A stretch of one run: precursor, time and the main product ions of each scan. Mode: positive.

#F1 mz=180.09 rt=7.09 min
VS (60-100%) | 162.987
S (25-60%) | 162.074
M (5-25%) | 81.065, 89.979, 121.013, 134.057, 137.957, 139.001, 151.969, 153.012
W (0-5%) | 84.958, 97.034, 107.997, 115.955, 136.115, 159.030

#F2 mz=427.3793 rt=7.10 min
VS (60-100%) | 410.292, 411.036, 420.210
S (25-60%) | 228.222, 268.849, 270.050, 288.040, 307.099, 364.819, 418.819
M (5-25%) | 128.935, 129.894, 141.050, 214.042, 278.986, 286.982, 316.336, 323.095, 329.027, 341.125, 346.711, 367.121, 367.919, 369.081, 371.315, 372.432, 373.086, 374.958, 382.892, 384.130, 387.080, 390.210, 392.349, 395.889, 399.862, 401.362

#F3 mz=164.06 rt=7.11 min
VS (60-100%) | 117.862, 122.044
S (25-60%) | 120.933, 122.979, 128.091, 135.932, 145.905, 151.977
M (5-25%) | 107.034, 116.009, 116.915, 119.040, 137.041, 147.160, 154.978
W (0-5%) | 81.053, 107.993, 119.961, 128.953, 138.878

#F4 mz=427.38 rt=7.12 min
VS (60-100%) | 269.100
S (25-60%) | 287.106
M (5-25%) | 128.945, 141.108, 250.963, 290.245, 351.126, 356.322, 391.026, 391.875, 408.799
W (0-5%) | 149.039, 184.956, 189.220, 248.049, 315.018, 384.312, 385.973, 410.238

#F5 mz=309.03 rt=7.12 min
VS (60-100%) | 262.971
S (25-60%) | 267.938, 290.032, 291.135
M (5-25%) | 266.111, 267.290, 273.114, 277.282, 291.980, 300.205
W (0-5%) | 136.148, 137.053, 192.960, 204.976, 220.988, 247.148, 283.906, 299.131

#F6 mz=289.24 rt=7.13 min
VS (60-100%) | 243.057, 247.934, 270.971
S (25-60%) | 156.847, 194.879, 219.218, 221.010, 228.910, 244.193, 272.021
M (5-25%) | 110.089, 126.983, 134.869, 145.122, 158.945, 171.194, 172.194, 189.000, 203.112, 205.131, 211.075, 215.919, 216.779, 227.170, 233.209, 247.072, 253.091, 262.054, 264.873, 266.283, 283.993
W (0-5%) | 161.028, 201.036, 225.123, 235.043

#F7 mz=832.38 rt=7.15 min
VS (60-100%) | 800.377, 815.206
S (25-60%) | 404.181, 518.117, 617.565, 676.137, 680.416, 681.238, 741.976, 743.449, 823.995
M (5-25%) | 283.210, 295.910, 380.705, 408.031, 416.031, 428.947, 441.003, 453.987, 455.368, 459.292, 503.195, 515.378, 542.280, 645.966, 683.122, 684.728, 786.914, 794.224, 797.364

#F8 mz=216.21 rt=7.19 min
VS (60-100%) | 198.111, 198.999
S (25-60%) | 174.948, 188.088
M (5-25%) | 157.038, 161.010, 170.086, 171.116, 203.856
W (0-5%) | 143.083, 172.156

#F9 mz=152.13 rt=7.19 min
VS (60-100%) | 134.909
S (25-60%) | 109.014, 111.037, 124.039, 134.007, 139.967
M (5-25%) | 95.001, 105.954, 107.000, 111.922, 125.127, 146.926
W (0-5%) | 109.872, 132.032, 144.961

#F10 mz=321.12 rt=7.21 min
VS (60-100%) | 156.079, 260.938, 303.155
M (5-25%) | 100.081, 118.002, 143.115, 149.095, 159.090, 165.073, 176.820, 191.074, 223.239, 229.150, 237.015, 263.028, 272.270, 276.971, 278.165, 279.104, 280.007, 285.186, 304.001
W (0-5%) | 122.965, 233.098, 247.163, 258.954, 296.776

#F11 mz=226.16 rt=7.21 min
VS (60-100%) | 209.006
S (25-60%) | 208.142
M (5-25%) | 182.011, 185.022
W (0-5%) | 170.085, 205.075

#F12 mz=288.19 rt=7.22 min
VS (60-100%) | 156.981
S (25-60%) | 129.060, 270.190
M (5-25%) | 132.077, 247.039, 265.814
W (0-5%) | 85.898, 151.989, 199.120, 216.955, 225.118, 243.066, 252.932, 270.849

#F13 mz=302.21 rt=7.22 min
VS (60-100%) | 170.917
M (5-25%) | 143.096, 185.107, 267.028, 284.696
W (0-5%) | 261.816, 278.914, 284.004

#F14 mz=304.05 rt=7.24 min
VS (60-100%) | 262.859, 272.075, 286.022, 295.787
S (25-60%) | 138.941, 171.111, 201.033, 222.910, 231.138, 252.032, 258.132, 267.967, 268.999, 289.057
M (5-25%) | 107.981, 128.959, 130.120, 132.977, 146.867, 172.117, 186.148, 215.096, 215.920, 248.063, 258.912, 261.128, 275.936, 280.740, 285.121, 286.785, 289.686, 292.162, 294.042
W (0-5%) | 197.033, 249.167, 261.949

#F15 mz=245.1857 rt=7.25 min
VS (60-100%) | 86.041, 86.990
S (25-60%) | 200.108, 228.069, 229.056
M (5-25%) | 131.973, 133.157, 161.128, 186.139, 186.988, 201.054, 204.055, 204.869, 211.048, 218.027, 225.906
W (0-5%) | 130.007, 167.033, 203.172, 209.801, 236.846

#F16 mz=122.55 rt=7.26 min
VS (60-100%) | 93.957
S (25-60%) | 68.944, 94.900, 106.918, 108.039
M (5-25%) | 77.000, 80.000, 82.033, 105.143, 110.000, 112.953

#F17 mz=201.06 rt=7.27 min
VS (60-100%) | 183.025
S (25-60%) | 129.041, 159.850
M (5-25%) | 113.980, 127.152, 154.902, 156.043, 157.023, 158.170, 158.948, 168.908, 173.115, 182.166, 184.043, 189.169
W (0-5%) | 68.950, 71.906, 86.063, 95.051, 106.999, 110.899, 117.048, 129.928, 140.972, 151.102, 153.036

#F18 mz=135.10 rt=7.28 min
VS (60-100%) | 88.937
S (25-60%) | 72.962, 116.963
M (5-25%) | 106.877, 125.937

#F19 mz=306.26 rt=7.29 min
VS (60-100%) | 288.970
M (5-25%) | 144.938, 216.885, 288.067
W (0-5%) | 216.115, 252.913, 271.244

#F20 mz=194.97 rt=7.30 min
VS (60-100%) | 153.897
M (5-25%) | 134.992, 137.946, 152.876, 176.968
W (0-5%) | 58.010, 133.020, 163.004, 167.045

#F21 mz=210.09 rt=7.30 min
VS (60-100%) | 182.027
M (5-25%) | 168.857, 181.108, 192.074, 193.144
W (0-5%) | 179.988, 201.052

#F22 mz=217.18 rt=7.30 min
VS (60-100%) | 199.134
S (25-60%) | 72.959, 127.108, 154.847, 171.059, 172.116, 172.993, 174.879, 200.050
M (5-25%) | 111.094, 144.948, 147.044, 156.956, 175.976, 189.061, 205.240
W (0-5%) | 87.027, 140.894, 153.120, 158.909, 181.172, 181.995, 192.958, 208.044

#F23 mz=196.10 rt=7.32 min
VS (60-100%) | 154.928, 160.931, 178.053
S (25-60%) | 178.995
M (5-25%) | 81.005, 83.999, 97.037, 119.044, 121.094, 133.065, 134.126, 135.988, 149.911, 150.994, 153.054, 153.960, 168.025, 172.188
W (0-5%) | 149.158, 187.226

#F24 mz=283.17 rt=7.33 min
VS (60-100%) | 132.980, 177.021
S (25-60%) | 88.989, 265.135
M (5-25%) | 134.031, 195.076, 211.057, 220.979, 239.144, 247.070, 283.174
W (0-5%) | 111.072, 212.265, 223.087, 242.284, 262.071, 266.113

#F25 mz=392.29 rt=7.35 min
VS (60-100%) | 148.969
S (25-60%) | 149.970
M (5-25%) | 166.990, 167.941, 261.792, 277.107, 279.148, 279.973, 359.226
W (0-5%) | 260.914, 308.101, 385.681

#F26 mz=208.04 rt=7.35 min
VS (60-100%) | 190.140
S (25-60%) | 167.009, 179.972, 191.083
M (5-25%) | 125.879, 147.082, 147.911, 149.054, 149.918, 162.133, 165.009, 165.967, 172.046, 184.788
W (0-5%) | 98.066, 116.008, 120.915, 130.837, 144.110, 164.171, 181.172, 199.057

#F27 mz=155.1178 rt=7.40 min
VS (60-100%) | 136.973
S (25-60%) | 72.971
M (5-25%) | 109.017, 111.058, 113.005, 125.021, 127.061, 133.965
W (0-5%) | 94.917, 99.135, 112.072

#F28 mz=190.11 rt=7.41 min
VS (60-100%) | 148.845, 172.032, 181.097
S (25-60%) | 160.008, 161.958, 166.025, 168.977
M (5-25%) | 147.929, 152.042, 160.898, 166.834, 168.208, 173.020
W (0-5%) | 145.052, 146.147, 181.839

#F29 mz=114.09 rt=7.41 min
VS (60-100%) | 78.902, 95.923
S (25-60%) | 96.952
M (5-25%) | 67.974, 69.083, 71.934, 84.925, 86.033, 92.887
W (0-5%) | 69.904, 83.994, 86.911, 111.882

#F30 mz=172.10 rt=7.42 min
VS (60-100%) | 125.873
S (25-60%) | 88.935, 153.968, 172.098
M (5-25%) | 116.108, 124.043, 129.975, 130.907, 144.149, 155.055
W (0-5%) | 128.034, 159.968

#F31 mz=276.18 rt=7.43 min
VS (60-100%) | 234.834
S (25-60%) | 241.048, 259.056
M (5-25%) | 192.152, 208.169, 212.997, 220.212, 231.150, 233.873, 245.147, 257.907, 263.755, 267.171, 269.739
W (0-5%) | 110.980, 166.008, 193.959, 228.285, 232.927, 248.130, 252.879

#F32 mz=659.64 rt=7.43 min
VS (60-100%) | 495.320, 544.523, 579.175, 610.233, 612.844, 650.441
S (25-60%) | 311.892, 397.018, 413.457, 474.927, 486.092, 488.200, 516.885, 541.996, 554.224, 563.314, 570.056, 575.407, 595.096, 627.300, 640.922, 641.678
M (5-25%) | 261.115, 333.048, 342.964, 359.964, 363.125, 416.291, 423.119, 432.458, 461.218, 497.947, 527.115, 630.280, 642.453, 647.378

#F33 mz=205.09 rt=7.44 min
VS (60-100%) | 187.105
S (25-60%) | 158.906, 177.125
M (5-25%) | 117.865, 120.832, 123.033, 144.920, 161.091, 162.984, 163.938, 169.016, 170.097, 188.092
W (0-5%) | 70.905, 135.162, 137.039, 174.201, 191.039

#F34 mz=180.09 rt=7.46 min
VS (60-100%) | 162.866
S (25-60%) | 162.085
M (5-25%) | 89.912, 122.045, 138.129, 139.009
W (0-5%) | 95.036, 103.885, 137.039

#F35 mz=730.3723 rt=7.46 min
VS (60-100%) | 713.154
S (25-60%) | 638.152, 655.404, 696.386, 712.266
M (5-25%) | 304.154, 417.229, 419.180, 524.222, 525.358, 528.342, 541.109, 546.110, 583.066, 593.437, 604.944, 610.369, 622.302, 656.770, 678.149, 694.892, 695.424, 698.554, 703.447, 708.459, 720.734, 721.252
W (0-5%) | 382.425, 427.303, 436.985, 583.595, 600.070, 620.511, 624.162, 662.596, 686.148

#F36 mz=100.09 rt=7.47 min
VS (60-100%) | 59.016, 82.984
S (25-60%) | 57.895
M (5-25%) | 71.983, 73.083, 82.070

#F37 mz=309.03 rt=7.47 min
VS (60-100%) | 263.086, 267.852, 291.031
M (5-25%) | 226.982, 227.863, 231.007, 263.940, 277.086, 278.236, 279.736, 281.302, 285.755, 290.142
W (0-5%) | 144.116, 182.031, 209.032, 210.117, 245.292, 245.994, 248.287, 264.944, 267.069, 279.096

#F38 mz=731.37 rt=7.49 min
VS (60-100%) | 639.361, 697.260, 713.181, 714.156
S (25-60%) | 400.088, 418.213, 546.613, 547.186, 601.182, 611.461, 656.088, 721.783
M (5-25%) | 282.153, 343.406, 395.842, 417.237, 429.283, 444.822, 511.924, 529.391, 554.369, 562.320, 565.558, 569.412, 584.057, 594.387, 595.359, 598.164, 621.060, 622.220, 628.234, 656.634, 678.326, 679.087, 687.445, 695.183

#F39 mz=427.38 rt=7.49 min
VS (60-100%) | 268.986
S (25-60%) | 128.876, 287.137, 409.215
M (5-25%) | 251.303, 315.129, 335.808, 352.116, 360.259, 366.913, 381.059, 405.670, 410.124, 417.689
W (0-5%) | 241.090, 272.888, 294.143, 301.005, 308.148, 364.992, 369.155, 390.864

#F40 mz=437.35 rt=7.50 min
VS (60-100%) | 391.973
M (5-25%) | 253.034, 391.007, 419.095, 420.127, 431.954
W (0-5%) | 261.093, 281.169, 348.097, 393.244, 405.910

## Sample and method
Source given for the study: sea water
Acquired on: TSQ Vantage (Thermo Scientific)
Setting: coastal bay, surface water
Material: surface seawater
Method: reverse phase LC, TSQ Vantage SRM, ESI
Data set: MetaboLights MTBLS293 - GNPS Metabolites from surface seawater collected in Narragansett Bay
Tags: sea water
MassIVE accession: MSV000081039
